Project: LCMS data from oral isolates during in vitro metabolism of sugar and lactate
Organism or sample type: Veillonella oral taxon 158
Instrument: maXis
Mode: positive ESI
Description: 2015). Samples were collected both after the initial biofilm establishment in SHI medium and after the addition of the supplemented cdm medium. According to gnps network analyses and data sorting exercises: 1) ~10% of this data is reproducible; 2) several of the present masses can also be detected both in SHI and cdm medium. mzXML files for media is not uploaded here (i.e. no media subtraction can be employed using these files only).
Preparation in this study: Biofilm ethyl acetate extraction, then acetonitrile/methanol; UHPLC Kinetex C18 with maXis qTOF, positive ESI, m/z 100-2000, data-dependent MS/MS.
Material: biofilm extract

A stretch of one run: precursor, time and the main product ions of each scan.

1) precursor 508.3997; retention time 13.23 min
<ms2>
<pt MZ="508.3957" rel="100"/>
<pt MZ="506.4707" rel="64"/>
<pt MZ="467.3418" rel="22"/>
<pt MZ="465.3272" rel="18"/>
<pt MZ="287.2370" rel="17"/>
<pt MZ="506.3989" rel="16"/>
<pt MZ="466.3409" rel="14"/>
<pt MZ="505.4628" rel="14"/>
<pt MZ="470.3365" rel="12"/>
<pt MZ="109.1030" rel="11"/>
<pt MZ="116.0493" rel="11"/>
<pt MZ="172.1133" rel="11"/>
<pt MZ="365.2442" rel="11"/>
<pt MZ="97.1005" rel="10"/>
<pt MZ="461.3452" rel="10"/>
<pt MZ="135.0008" rel="10"/>
<pt MZ="150.1311" rel="10"/>
<pt MZ="468.3607" rel="10"/>
<pt MZ="318.0165" rel="10"/>
<pt MZ="406.2601" rel="10"/>
<pt MZ="440.3156" rel="10"/>
<pt MZ="493.3374" rel="10"/>
<pt MZ="505.3488" rel="10"/>
<pt MZ="463.3072" rel="10"/>
<pt MZ="464.2952" rel="10"/>
<pt MZ="505.4020" rel="10"/>
<pt MZ="210.1023" rel="9"/>
<pt MZ="251.1342" rel="9"/>
</ms2>

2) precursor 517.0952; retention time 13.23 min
<ms2>
<pt MZ="477.3319" rel="100"/>
<pt MZ="475.3197" rel="40"/>
<pt MZ="186.1307" rel="37"/>
<pt MZ="478.3349" rel="37"/>
<pt MZ="479.3481" rel="35"/>
<pt MZ="476.3183" rel="18"/>
<pt MZ="150.1290" rel="17"/>
<pt MZ="172.1157" rel="17"/>
<pt MZ="502.0984" rel="13"/>
<pt MZ="517.0938" rel="13"/>
<pt MZ="473.3092" rel="13"/>
<pt MZ="480.3523" rel="12"/>
<pt MZ="515.3566" rel="12"/>
<pt MZ="515.4365" rel="9"/>
<pt MZ="226.9508" rel="8"/>
<pt MZ="477.8014" rel="8"/>
<pt MZ="156.1382" rel="7"/>
<pt MZ="479.2076" rel="7"/>
<pt MZ="116.0557" rel="7"/>
<pt MZ="500.1086" rel="7"/>
<pt MZ="187.1229" rel="6"/>
<pt MZ="194.0089" rel="6"/>
<pt MZ="387.3279" rel="6"/>
<pt MZ="158.9627" rel="6"/>
<pt MZ="210.1312" rel="6"/>
<pt MZ="328.1819" rel="6"/>
<pt MZ="136.1234" rel="6"/>
<pt MZ="461.9524" rel="6"/>
</ms2>

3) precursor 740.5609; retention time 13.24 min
<ms2>
<pt MZ="740.5530" rel="100"/>
<pt MZ="150.1269" rel="42"/>
<pt MZ="413.2650" rel="34"/>
<pt MZ="738.5109" rel="31"/>
<pt MZ="672.6400" rel="28"/>
<pt MZ="164.0081" rel="26"/>
<pt MZ="736.5704" rel="23"/>
<pt MZ="226.9559" rel="22"/>
<pt MZ="577.5550" rel="22"/>
<pt MZ="399.1076" rel="19"/>
<pt MZ="302.2177" rel="18"/>
<pt MZ="374.3063" rel="18"/>
<pt MZ="402.2845" rel="18"/>
<pt MZ="151.1276" rel="17"/>
<pt MZ="262.1747" rel="17"/>
<pt MZ="350.3090" rel="16"/>
<pt MZ="147.1298" rel="16"/>
<pt MZ="697.5274" rel="16"/>
<pt MZ="737.4965" rel="16"/>
<pt MZ="259.1993" rel="16"/>
<pt MZ="477.3317" rel="15"/>
<pt MZ="463.8878" rel="15"/>
<pt MZ="720.5203" rel="15"/>
<pt MZ="125.0993" rel="15"/>
<pt MZ="349.1692" rel="15"/>
<pt MZ="378.9914" rel="15"/>
<pt MZ="477.0535" rel="15"/>
<pt MZ="705.5238" rel="15"/>
</ms2>

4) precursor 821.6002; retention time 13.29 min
<ms2>
<pt MZ="821.5949" rel="100"/>
<pt MZ="433.2902" rel="32"/>
<pt MZ="475.3830" rel="26"/>
<pt MZ="413.2596" rel="17"/>
<pt MZ="393.2954" rel="13"/>
<pt MZ="217.1069" rel="12"/>
<pt MZ="638.5898" rel="11"/>
<pt MZ="434.2880" rel="10"/>
<pt MZ="166.0815" rel="10"/>
<pt MZ="226.9480" rel="10"/>
<pt MZ="158.9621" rel="8"/>
<pt MZ="453.3082" rel="8"/>
<pt MZ="480.3394" rel="8"/>
<pt MZ="367.1409" rel="8"/>
<pt MZ="818.6556" rel="8"/>
<pt MZ="429.2394" rel="8"/>
<pt MZ="819.6542" rel="8"/>
<pt MZ="481.3558" rel="8"/>
<pt MZ="184.0708" rel="7"/>
<pt MZ="195.0596" rel="7"/>
<pt MZ="818.5815" rel="7"/>
<pt MZ="430.9089" rel="6"/>
<pt MZ="365.1378" rel="6"/>
<pt MZ="414.2726" rel="6"/>
<pt MZ="264.2768" rel="6"/>
<pt MZ="416.2814" rel="6"/>
<pt MZ="481.4045" rel="6"/>
<pt MZ="819.5789" rel="6"/>
</ms2>

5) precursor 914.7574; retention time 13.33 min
<ms2>
<pt MZ="475.3856" rel="100"/>
<pt MZ="471.2450" rel="69"/>
<pt MZ="462.3546" rel="68"/>
<pt MZ="476.3905" rel="41"/>
<pt MZ="463.3575" rel="29"/>
<pt MZ="479.3455" rel="19"/>
<pt MZ="461.3409" rel="10"/>
<pt MZ="477.3936" rel="9"/>
<pt MZ="465.3437" rel="8"/>
<pt MZ="473.2480" rel="8"/>
<pt MZ="459.3305" rel="7"/>
<pt MZ="911.7210" rel="7"/>
<pt MZ="172.1144" rel="6"/>
<pt MZ="166.0828" rel="6"/>
<pt MZ="472.2503" rel="5"/>
<pt MZ="477.3370" rel="4"/>
<pt MZ="478.3229" rel="4"/>
<pt MZ="599.4705" rel="4"/>
<pt MZ="469.3790" rel="4"/>
<pt MZ="261.1282" rel="4"/>
<pt MZ="667.6055" rel="4"/>
<pt MZ="464.3542" rel="4"/>
<pt MZ="474.2360" rel="4"/>
<pt MZ="579.8830" rel="4"/>
<pt MZ="911.6443" rel="4"/>
<pt MZ="460.3291" rel="4"/>
<pt MZ="790.5930" rel="4"/>
<pt MZ="137.1328" rel="3"/>
</ms2>

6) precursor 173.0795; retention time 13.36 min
<ms2>
<pt MZ="173.0773" rel="100"/>
<pt MZ="135.1038" rel="23"/>
<pt MZ="159.1057" rel="18"/>
<pt MZ="159.0856" rel="11"/>
<pt MZ="145.0730" rel="9"/>
</ms2>

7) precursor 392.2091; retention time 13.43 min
<ms2>
<pt MZ="392.2065" rel="100"/>
<pt MZ="167.9941" rel="85"/>
<pt MZ="168.9974" rel="8"/>
<pt MZ="169.9888" rel="7"/>
<pt MZ="135.0111" rel="7"/>
<pt MZ="166.9906" rel="6"/>
<pt MZ="121.0830" rel="6"/>
<pt MZ="376.9676" rel="6"/>
<pt MZ="280.9909" rel="6"/>
<pt MZ="184.0768" rel="5"/>
<pt MZ="349.2760" rel="5"/>
<pt MZ="165.0826" rel="4"/>
<pt MZ="209.1917" rel="4"/>
<pt MZ="350.2967" rel="4"/>
<pt MZ="362.2986" rel="4"/>
<pt MZ="389.2375" rel="4"/>
<pt MZ="344.2073" rel="4"/>
<pt MZ="372.1723" rel="4"/>
<pt MZ="390.3399" rel="4"/>
<pt MZ="350.2707" rel="4"/>
<pt MZ="111.1160" rel="4"/>
<pt MZ="241.1927" rel="4"/>
<pt MZ="320.2908" rel="4"/>
<pt MZ="351.3106" rel="4"/>
<pt MZ="325.0239" rel="3"/>
<pt MZ="390.2648" rel="3"/>
<pt MZ="228.0794" rel="3"/>
<pt MZ="138.0153" rel="3"/>
</ms2>

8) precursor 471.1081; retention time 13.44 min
<ms2>
<pt MZ="471.1047" rel="100"/>
<pt MZ="172.1147" rel="44"/>
<pt MZ="116.0527" rel="30"/>
<pt MZ="469.3847" rel="14"/>
<pt MZ="128.1437" rel="14"/>
<pt MZ="468.4684" rel="8"/>
<pt MZ="469.4764" rel="7"/>
<pt MZ="429.2767" rel="6"/>
<pt MZ="427.1290" rel="6"/>
<pt MZ="397.1607" rel="6"/>
<pt MZ="429.1363" rel="6"/>
<pt MZ="200.9549" rel="5"/>
<pt MZ="173.1184" rel="5"/>
<pt MZ="468.3561" rel="4"/>
<pt MZ="427.3122" rel="4"/>
<pt MZ="286.0329" rel="4"/>
<pt MZ="430.1338" rel="4"/>
<pt MZ="208.0718" rel="3"/>
<pt MZ="468.5372" rel="3"/>
<pt MZ="241.2700" rel="3"/>
<pt MZ="256.0559" rel="3"/>
<pt MZ="430.2676" rel="3"/>
<pt MZ="270.9834" rel="3"/>
<pt MZ="428.2802" rel="3"/>
<pt MZ="430.3065" rel="3"/>
<pt MZ="258.2676" rel="3"/>
<pt MZ="110.1030" rel="3"/>
<pt MZ="135.0001" rel="3"/>
</ms2>

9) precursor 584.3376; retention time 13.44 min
<ms2>
<pt MZ="584.3341" rel="100"/>
<pt MZ="150.1272" rel="20"/>
<pt MZ="172.1147" rel="12"/>
<pt MZ="455.1825" rel="11"/>
<pt MZ="268.0802" rel="10"/>
<pt MZ="395.2164" rel="8"/>
<pt MZ="341.2640" rel="6"/>
<pt MZ="156.1372" rel="5"/>
<pt MZ="582.4066" rel="5"/>
<pt MZ="457.1798" rel="5"/>
<pt MZ="582.3683" rel="5"/>
<pt MZ="363.2422" rel="4"/>
<pt MZ="116.0553" rel="4"/>
<pt MZ="581.5728" rel="4"/>
<pt MZ="173.1164" rel="4"/>
<pt MZ="582.4836" rel="3"/>
<pt MZ="581.4543" rel="3"/>
<pt MZ="519.3912" rel="3"/>
<pt MZ="582.5330" rel="3"/>
<pt MZ="542.3445" rel="3"/>
<pt MZ="364.2429" rel="3"/>
<pt MZ="299.2227" rel="3"/>
<pt MZ="456.1976" rel="3"/>
<pt MZ="582.5736" rel="3"/>
<pt MZ="379.9139" rel="3"/>
<pt MZ="581.3931" rel="3"/>
<pt MZ="102.0953" rel="2"/>
<pt MZ="300.0419" rel="2"/>
</ms2>

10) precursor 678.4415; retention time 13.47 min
<ms2>
<pt MZ="678.4371" rel="100"/>
<pt MZ="463.3028" rel="44"/>
<pt MZ="489.3185" rel="34"/>
<pt MZ="150.1257" rel="16"/>
<pt MZ="663.4501" rel="11"/>
<pt MZ="490.3204" rel="10"/>
<pt MZ="464.2992" rel="10"/>
<pt MZ="675.4238" rel="9"/>
<pt MZ="465.3079" rel="8"/>
<pt MZ="495.2659" rel="8"/>
<pt MZ="184.0710" rel="8"/>
<pt MZ="676.5557" rel="7"/>
<pt MZ="310.3081" rel="7"/>
<pt MZ="676.4401" rel="7"/>
<pt MZ="664.4610" rel="6"/>
<pt MZ="359.2240" rel="6"/>
<pt MZ="331.1629" rel="5"/>
<pt MZ="676.0039" rel="5"/>
<pt MZ="645.4757" rel="5"/>
<pt MZ="676.6094" rel="5"/>
<pt MZ="263.0584" rel="5"/>
<pt MZ="423.1677" rel="5"/>
<pt MZ="172.1059" rel="5"/>
<pt MZ="264.2702" rel="5"/>
<pt MZ="256.1993" rel="5"/>
<pt MZ="123.1194" rel="4"/>
<pt MZ="593.3333" rel="4"/>
<pt MZ="608.4123" rel="4"/>
</ms2>

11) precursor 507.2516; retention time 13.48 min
<ms2>
<pt MZ="463.3545" rel="100"/>
<pt MZ="505.3994" rel="68"/>
<pt MZ="464.3616" rel="63"/>
<pt MZ="505.3521" rel="62"/>
<pt MZ="505.4560" rel="40"/>
<pt MZ="504.4568" rel="38"/>
<pt MZ="150.1240" rel="25"/>
<pt MZ="156.1424" rel="25"/>
<pt MZ="465.3596" rel="24"/>
<pt MZ="469.3518" rel="23"/>
<pt MZ="467.3340" rel="23"/>
<pt MZ="504.3912" rel="21"/>
<pt MZ="336.1392" rel="20"/>
<pt MZ="318.1320" rel="19"/>
<pt MZ="481.3577" rel="16"/>
<pt MZ="252.0591" rel="15"/>
<pt MZ="158.1557" rel="14"/>
<pt MZ="441.2904" rel="14"/>
<pt MZ="466.3686" rel="13"/>
<pt MZ="374.8417" rel="13"/>
<pt MZ="166.0276" rel="12"/>
<pt MZ="254.1932" rel="12"/>
<pt MZ="240.2757" rel="11"/>
<pt MZ="277.0914" rel="11"/>
<pt MZ="136.1071" rel="11"/>
<pt MZ="316.1727" rel="11"/>
<pt MZ="350.2968" rel="11"/>
<pt MZ="447.2751" rel="11"/>
</ms2>

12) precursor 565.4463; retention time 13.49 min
<ms2>
<pt MZ="565.4435" rel="100"/>
<pt MZ="563.5526" rel="6"/>
<pt MZ="226.9489" rel="5"/>
<pt MZ="563.3755" rel="4"/>
<pt MZ="523.4922" rel="3"/>
<pt MZ="185.1295" rel="3"/>
<pt MZ="231.1767" rel="3"/>
<pt MZ="562.5194" rel="3"/>
<pt MZ="438.2634" rel="3"/>
<pt MZ="522.3781" rel="3"/>
<pt MZ="365.0541" rel="3"/>
<pt MZ="117.0536" rel="3"/>
<pt MZ="150.1408" rel="3"/>
<pt MZ="151.1248" rel="3"/>
<pt MZ="563.5202" rel="3"/>
<pt MZ="362.9219" rel="2"/>
<pt MZ="525.4170" rel="2"/>
<pt MZ="562.4468" rel="2"/>
<pt MZ="298.3208" rel="2"/>
<pt MZ="320.0061" rel="2"/>
<pt MZ="373.2291" rel="2"/>
<pt MZ="483.3991" rel="2"/>
<pt MZ="172.1163" rel="2"/>
<pt MZ="164.1507" rel="2"/>
<pt MZ="186.1239" rel="2"/>
<pt MZ="193.1976" rel="2"/>
<pt MZ="217.1589" rel="2"/>
<pt MZ="524.0693" rel="2"/>
</ms2>
